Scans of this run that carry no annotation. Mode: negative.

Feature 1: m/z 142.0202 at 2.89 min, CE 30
59.014 (999)
60.017 (30)

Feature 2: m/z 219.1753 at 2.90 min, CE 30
59.014 (101)
60.017 (9)
61.988 (8)
154.948 (15)
172.958 (14)
174.992 (33)
175.996 (11)
178.985 (7)
217.003 (18)
219.175 (999)

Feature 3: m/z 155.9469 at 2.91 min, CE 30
59.014 (999)
155.947 (39)

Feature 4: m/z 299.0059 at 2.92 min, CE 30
59.014 (999)
61.988 (72)
82.954 (39)
149.010 (22)
174.992 (145)
217.003 (790)
218.006 (51)
232.925 (51)
239.059 (43)
297.153 (167)
297.244 (133)

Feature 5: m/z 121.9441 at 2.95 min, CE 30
61.988 (999)
93.035 (52)

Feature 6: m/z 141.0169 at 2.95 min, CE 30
59.014 (999)
60.017 (26)

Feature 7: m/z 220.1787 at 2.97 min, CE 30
59.014 (199)
61.988 (42)
123.902 (28)
154.947 (32)
172.958 (45)
178.985 (35)
220.179 (999)

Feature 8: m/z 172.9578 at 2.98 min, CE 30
76.970 (30)
154.947 (999)
155.947 (120)
172.958 (132)

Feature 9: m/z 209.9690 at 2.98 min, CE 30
59.014 (27)
61.988 (109)
96.960 (114)
124.991 (999)
125.994 (27)
127.001 (29)
154.947 (47)
167.020 (30)
172.958 (75)
208.098 (20)

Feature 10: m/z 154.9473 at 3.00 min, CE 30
59.014 (999)
60.017 (24)
94.981 (21)
154.947 (703)

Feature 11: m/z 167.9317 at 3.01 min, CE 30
61.988 (718)
76.970 (36)
82.954 (999)
84.951 (92)
125.097 (36)
149.009 (36)
167.932 (37)

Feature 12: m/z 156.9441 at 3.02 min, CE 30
59.014 (999)
60.017 (37)
100.934 (44)
113.926 (21)
115.921 (40)
154.947 (201)
156.943 (40)

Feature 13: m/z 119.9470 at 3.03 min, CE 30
59.014 (87)
61.988 (999)
93.035 (35)
119.947 (24)

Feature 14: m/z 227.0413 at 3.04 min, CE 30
59.014 (999)
60.017 (28)
167.020 (39)

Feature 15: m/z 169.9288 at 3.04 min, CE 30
61.988 (999)
82.954 (754)
84.951 (777)
125.097 (66)
167.932 (21)
169.928 (23)

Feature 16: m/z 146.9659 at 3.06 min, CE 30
61.988 (999)

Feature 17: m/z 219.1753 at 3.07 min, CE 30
59.014 (370)
60.017 (41)
61.018 (11)
61.988 (21)
154.947 (14)
172.958 (13)
174.992 (130)
175.996 (36)
176.997 (10)
178.985 (29)
217.003 (75)
219.175 (999)

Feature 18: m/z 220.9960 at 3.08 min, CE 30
59.014 (260)
61.988 (33)
141.017 (49)
178.985 (53)
219.175 (999)
220.996 (40)

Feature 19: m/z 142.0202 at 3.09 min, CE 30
59.014 (999)
60.017 (28)

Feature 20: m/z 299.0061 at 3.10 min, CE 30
59.014 (608)
61.988 (23)
174.992 (256)
217.003 (999)
218.006 (78)
297.153 (46)
297.243 (27)

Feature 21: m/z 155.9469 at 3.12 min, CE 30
59.014 (999)
155.947 (49)

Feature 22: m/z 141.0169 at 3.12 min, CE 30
59.014 (999)
60.017 (25)

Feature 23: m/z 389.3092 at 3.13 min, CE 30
59.014 (999)
60.017 (21)
61.988 (108)
288.882 (61)
299.027 (28)
330.893 (105)
370.868 (44)

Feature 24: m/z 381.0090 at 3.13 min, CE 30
59.014 (199)
61.988 (418)
174.992 (117)
217.003 (999)
218.006 (59)
254.907 (22)
274.881 (41)
297.154 (69)

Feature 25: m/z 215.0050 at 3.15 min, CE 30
59.014 (999)
154.947 (257)
155.947 (27)
172.958 (33)
174.992 (522)
196.994 (29)
215.009 (42)

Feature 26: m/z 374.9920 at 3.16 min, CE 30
59.014 (359)
61.988 (418)
82.954 (48)
124.991 (20)
174.992 (171)
217.003 (999)
218.007 (77)
226.986 (35)
232.925 (32)
254.907 (29)
274.881 (188)
275.881 (37)
276.880 (31)
279.233 (93)
292.892 (116)
293.890 (23)
314.873 (236)
315.873 (47)
316.873 (24)
332.884 (38)
372.867 (41)
374.990 (25)

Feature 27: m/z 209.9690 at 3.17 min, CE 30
61.988 (131)
96.960 (106)
124.991 (999)
125.994 (27)
154.947 (45)
167.020 (21)
172.958 (65)

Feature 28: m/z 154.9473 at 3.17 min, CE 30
59.014 (999)
60.017 (22)
154.947 (666)

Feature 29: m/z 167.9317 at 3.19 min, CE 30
61.988 (712)
76.970 (36)
82.954 (999)
84.951 (102)
125.097 (44)
149.009 (31)
167.931 (43)

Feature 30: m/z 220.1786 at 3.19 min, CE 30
59.014 (915)
60.017 (96)
61.018 (83)
61.988 (131)
154.947 (35)
172.958 (46)
174.992 (35)
175.996 (40)
176.987 (40)
176.998 (42)
178.985 (283)
218.006 (31)
220.179 (999)

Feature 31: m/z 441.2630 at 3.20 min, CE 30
58.971 (72)
59.014 (601)
61.988 (955)
65.063 (86)
82.954 (109)
88.881 (89)
112.986 (317)
202.988 (540)
203.083 (95)
217.002 (433)
274.881 (313)
276.939 (100)
292.892 (618)
352.853 (119)
360.976 (177)
370.869 (999)

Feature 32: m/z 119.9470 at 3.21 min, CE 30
59.014 (77)
61.988 (999)
93.035 (34)
119.947 (29)

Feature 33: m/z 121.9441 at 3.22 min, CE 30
61.988 (999)
93.035 (43)

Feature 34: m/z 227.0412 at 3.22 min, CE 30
59.014 (999)
60.017 (21)
167.020 (33)

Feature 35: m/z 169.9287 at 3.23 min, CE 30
61.988 (999)
82.954 (726)
84.951 (702)
125.097 (49)
167.931 (23)
169.929 (27)

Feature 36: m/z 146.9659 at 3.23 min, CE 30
61.988 (999)

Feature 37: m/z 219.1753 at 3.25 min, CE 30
59.014 (785)
60.017 (97)
61.018 (32)
61.988 (29)
132.982 (16)
174.992 (288)
175.996 (98)
176.997 (18)
178.985 (47)
217.003 (150)
219.175 (999)

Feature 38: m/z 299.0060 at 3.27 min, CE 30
59.014 (440)
174.992 (255)
217.003 (999)
218.006 (78)
297.153 (21)

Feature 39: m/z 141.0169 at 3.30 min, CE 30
59.014 (999)
60.017 (25)

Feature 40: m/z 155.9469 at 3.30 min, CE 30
59.014 (999)
155.947 (52)

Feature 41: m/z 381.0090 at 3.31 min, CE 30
59.014 (165)
61.988 (285)
174.992 (128)
217.003 (999)
218.006 (73)
297.152 (27)

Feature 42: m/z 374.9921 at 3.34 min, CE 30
59.014 (296)
61.988 (159)
82.954 (20)
174.992 (199)
217.003 (999)
218.006 (79)
274.881 (61)
292.892 (39)
314.873 (68)
374.993 (34)

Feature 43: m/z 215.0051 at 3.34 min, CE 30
59.014 (999)
154.947 (147)
155.947 (22)
174.992 (563)
215.009 (33)

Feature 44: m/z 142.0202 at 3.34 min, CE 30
59.014 (999)
60.017 (31)

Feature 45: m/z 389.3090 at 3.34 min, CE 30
59.014 (999)
60.017 (29)
61.988 (111)
270.873 (31)
288.882 (127)
299.027 (27)
330.892 (218)
370.869 (37)

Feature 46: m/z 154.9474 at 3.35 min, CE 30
59.014 (999)
60.017 (27)
154.947 (689)

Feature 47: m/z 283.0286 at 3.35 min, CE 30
59.014 (514)
157.035 (49)
159.015 (27)
174.992 (48)
200.945 (28)
201.025 (999)
202.027 (194)
202.987 (110)
203.023 (40)
217.003 (69)
281.248 (77)

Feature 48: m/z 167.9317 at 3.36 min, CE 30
61.988 (755)
76.970 (32)
82.954 (999)
84.951 (102)
125.097 (42)
149.009 (34)
167.932 (32)

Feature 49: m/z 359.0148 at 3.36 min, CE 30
59.014 (401)
61.988 (151)
174.992 (189)
194.940 (31)
201.025 (221)
202.027 (52)
202.987 (125)
217.003 (999)
218.006 (53)
232.924 (75)
304.964 (43)
359.017 (23)

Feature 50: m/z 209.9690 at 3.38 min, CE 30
59.014 (20)
61.988 (103)
96.960 (112)
124.991 (999)
154.947 (51)
167.020 (23)
172.958 (71)

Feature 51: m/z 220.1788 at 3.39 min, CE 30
59.014 (999)
60.017 (95)
61.018 (72)
61.988 (138)
123.902 (22)
154.947 (30)
174.993 (51)
175.996 (41)
176.987 (32)
176.997 (45)
177.989 (21)
178.985 (306)
218.007 (37)
220.179 (607)

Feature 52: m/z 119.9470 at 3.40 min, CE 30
59.014 (96)
61.988 (999)
93.035 (40)
119.947 (28)

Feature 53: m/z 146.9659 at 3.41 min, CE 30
61.988 (999)

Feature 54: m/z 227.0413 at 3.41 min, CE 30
59.014 (999)
60.017 (23)
167.020 (32)

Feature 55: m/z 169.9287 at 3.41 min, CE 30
61.988 (999)
82.954 (740)
84.951 (771)
125.097 (63)
153.092 (22)
167.932 (25)
169.928 (23)

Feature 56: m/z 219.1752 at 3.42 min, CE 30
59.014 (999)
60.017 (113)
61.018 (30)
61.988 (38)
174.992 (401)
175.996 (108)
176.997 (21)
178.985 (63)
217.003 (205)
219.175 (821)

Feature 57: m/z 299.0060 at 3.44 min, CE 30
59.014 (440)
174.992 (231)
217.003 (999)
218.006 (81)

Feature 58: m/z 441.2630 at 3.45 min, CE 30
59.014 (316)
61.988 (193)
82.954 (34)
87.009 (24)
112.985 (82)
174.992 (142)
201.025 (170)
202.027 (36)
202.987 (159)
217.003 (999)
218.007 (60)
262.268 (21)
274.881 (68)
292.891 (130)
359.016 (140)
360.017 (34)
360.975 (63)
361.016 (37)
370.868 (199)
374.991 (25)

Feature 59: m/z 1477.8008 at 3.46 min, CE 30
146.925 (500)
264.719 (606)
299.027 (642)
384.867 (637)
389.149 (765)
641.311 (614)
1160.986 (999)

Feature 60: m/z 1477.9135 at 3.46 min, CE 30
113.945 (611)
301.938 (626)
500.198 (730)
569.775 (723)
811.702 (999)

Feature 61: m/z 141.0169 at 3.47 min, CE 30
59.014 (999)
60.017 (28)

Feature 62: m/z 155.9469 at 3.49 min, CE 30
59.014 (999)
60.017 (22)
113.061 (21)
155.947 (39)

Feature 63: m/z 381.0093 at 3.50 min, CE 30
59.014 (172)
61.988 (269)
174.992 (125)
217.003 (999)
218.006 (74)
294.983 (32)
295.983 (24)
296.983 (30)
297.152 (31)
336.993 (47)
337.994 (36)
338.991 (42)

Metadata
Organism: Homo sapiens
Acquired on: Thermo Q Exactive Orbitrap
Sample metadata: clinical group: healthy control; material: blood serum; chromatography: Reversed phase; ACQUITY UPLC BEH C18 (50 x 2.1 mm, 1.7 µm); sample source: Blood serum; treatment: C
Data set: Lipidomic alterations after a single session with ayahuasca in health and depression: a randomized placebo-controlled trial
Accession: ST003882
